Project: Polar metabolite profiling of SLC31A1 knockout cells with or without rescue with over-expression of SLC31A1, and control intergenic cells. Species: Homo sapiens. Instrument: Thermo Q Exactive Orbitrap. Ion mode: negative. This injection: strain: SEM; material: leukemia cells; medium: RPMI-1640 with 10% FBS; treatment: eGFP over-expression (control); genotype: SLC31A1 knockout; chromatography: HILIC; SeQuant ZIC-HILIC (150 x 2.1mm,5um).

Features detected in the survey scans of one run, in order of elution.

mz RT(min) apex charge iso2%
734.736 18.10 1.2e6 - -
668.764 18.10 8.8e5 1 11
946.664 18.10 8.8e5 - -
496.828 18.10 7.0e5 - -
708.757 18.10 4.9e5 - -
409.357 18.10 4.6e5 - -
774.728 18.10 3.8e5 - -
408.855 18.12 3.8e6 - -
628.771 18.12 3.3e6 1 8
375.869 18.12 2.6e6 - -
681.754 18.12 4.0e5 2 -
648.768 18.12 3.7e5 1 -
562.799 18.13 3.8e6 1 7
95.986 18.13 2.0e6 - -
342.883 18.13 1.3e6 - -
500.825 18.13 4.9e5 - -
962.637 18.13 4.3e5 - -
575.789 18.13 4.2e5 - -
636.758 18.13 3.4e5 1 -
684.738 18.15 6.0e5 - -
288.896 18.15 5.9e5 - -
656.754 18.15 4.0e5 - -
469.824 18.15 3.8e5 - -
246.910 18.15 3.7e5 - -
644.745 18.16 1.7e6 1 17
363.860 18.16 1.3e6 1 -
856.674 18.16 8.0e5 - -
328.888 18.16 7.9e5 - -
383.856 18.16 7.2e5 1 -
750.709 18.16 6.7e5 - -
272.901 18.16 3.7e5 - -
664.741 18.16 3.4e5 1 -
689.740 18.16 3.1e5 1 -
538.781 18.17 3.1e6 1 15
578.774 18.17 2.0e6 1 17
424.829 18.18 1.1e6 1 -
371.847 18.18 6.8e5 1 -
766.684 18.18 5.0e5 - -
872.647 18.18 4.7e5 - -
391.843 18.18 4.6e5 1 -
